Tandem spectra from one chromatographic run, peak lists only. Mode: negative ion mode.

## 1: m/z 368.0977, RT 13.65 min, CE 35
strong (>30%): 206.0240
medium (5-30%): 160.1615 162.0511

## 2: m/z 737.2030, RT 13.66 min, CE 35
strong (>30%): 368.0975

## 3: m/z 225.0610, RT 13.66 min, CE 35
strong (>30%): 179.0278

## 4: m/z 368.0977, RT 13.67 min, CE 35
strong (>30%): 206.0949 207.0726
medium (5-30%): 160.1378 161.1078 162.1018 163.0895

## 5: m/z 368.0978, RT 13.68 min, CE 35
strong (>30%): 206.0047
medium (5-30%): 160.0705 162.0416

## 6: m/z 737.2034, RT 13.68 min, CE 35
strong (>30%): 368.0677

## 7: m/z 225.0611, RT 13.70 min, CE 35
strong (>30%): 179.0457

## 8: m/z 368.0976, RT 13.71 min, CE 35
strong (>30%): 206.0465
medium (5-30%): 160.0564 162.0761

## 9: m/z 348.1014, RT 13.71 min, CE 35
strong (>30%): 207.0420 304.0792

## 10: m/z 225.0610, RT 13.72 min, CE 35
strong (>30%): 179.0863

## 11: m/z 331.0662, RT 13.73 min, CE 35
strong (>30%): 271.0200
medium (5-30%): 241.0724

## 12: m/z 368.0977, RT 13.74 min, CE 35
strong (>30%): 205.9869
medium (5-30%): 160.1913 162.1545

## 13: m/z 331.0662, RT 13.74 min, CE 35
strong (>30%): 270.9957
medium (5-30%): 241.1179

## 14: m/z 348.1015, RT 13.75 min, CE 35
strong (>30%): 207.0349 304.0367

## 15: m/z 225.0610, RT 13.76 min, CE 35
strong (>30%): 178.9940

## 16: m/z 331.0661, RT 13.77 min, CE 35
strong (>30%): 271.0850
weak (<5%): 241.1385

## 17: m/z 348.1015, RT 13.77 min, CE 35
strong (>30%): 207.0834 304.0867

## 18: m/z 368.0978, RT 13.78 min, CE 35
strong (>30%): 206.0541
medium (5-30%): 160.0193 162.1058

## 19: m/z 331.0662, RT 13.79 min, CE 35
strong (>30%): 271.0489

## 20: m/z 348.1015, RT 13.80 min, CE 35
strong (>30%): 207.0770 304.0229

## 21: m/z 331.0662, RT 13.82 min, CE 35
strong (>30%): 271.0601
medium (5-30%): 241.0427

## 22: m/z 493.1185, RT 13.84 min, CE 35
strong (>30%): 313.0497
medium (5-30%): 271.1587 331.0032
weak (<5%): 169.0196 283.0346

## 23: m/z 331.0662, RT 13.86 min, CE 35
strong (>30%): 271.0542
medium (5-30%): 241.1364

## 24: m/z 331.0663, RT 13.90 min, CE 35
strong (>30%): 271.0480
medium (5-30%): 169.0426 241.0120

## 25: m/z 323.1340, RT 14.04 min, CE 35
strong (>30%): 101.0687 113.1102 119.0729 143.0616 161.0122 178.9908
medium (5-30%): 125.0296 130.9531 148.9077 305.1448

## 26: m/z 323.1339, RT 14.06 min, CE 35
strong (>30%): 101.1080 113.0153 118.9560 143.0944 179.0487
medium (5-30%): 125.1012 130.9830 148.9766 161.0385 244.1891 305.2930

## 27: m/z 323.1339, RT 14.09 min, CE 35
strong (>30%): 113.0681 118.9650 143.1005 161.0773 179.0230
medium (5-30%): 101.1159 125.0824 131.0495 149.0688 305.1674
weak (<5%): 115.1048 245.0335

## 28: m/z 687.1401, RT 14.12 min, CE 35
strong (>30%): 343.0553

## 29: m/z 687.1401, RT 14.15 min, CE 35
strong (>30%): 343.0605

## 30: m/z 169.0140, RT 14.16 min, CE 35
strong (>30%): 125.0344

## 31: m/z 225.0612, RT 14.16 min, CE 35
strong (>30%): 179.0949

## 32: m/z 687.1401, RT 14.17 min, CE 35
strong (>30%): 343.0244

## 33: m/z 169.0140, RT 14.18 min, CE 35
strong (>30%): 124.9847

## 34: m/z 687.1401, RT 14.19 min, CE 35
strong (>30%): 343.0693 344.0946
medium (5-30%): 669.6506

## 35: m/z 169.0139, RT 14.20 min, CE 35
strong (>30%): 125.0105

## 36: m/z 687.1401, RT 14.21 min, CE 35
strong (>30%): 343.0356

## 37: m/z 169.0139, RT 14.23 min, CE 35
strong (>30%): 125.0264

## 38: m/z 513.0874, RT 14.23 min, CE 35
strong (>30%): 343.1271
medium (5-30%): 170.9448

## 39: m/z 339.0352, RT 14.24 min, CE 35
strong (>30%): 169.0044

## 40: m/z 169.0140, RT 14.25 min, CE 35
strong (>30%): 125.0080

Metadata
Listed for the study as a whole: Jatropha curcas, blank sample
Instrument: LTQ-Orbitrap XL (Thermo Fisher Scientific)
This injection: isolate: KDRI2022_SE15_JC0001; dev stage: stage 1 (female flower-buds); tissue: fruit; organism: Jatropha curcas
Project: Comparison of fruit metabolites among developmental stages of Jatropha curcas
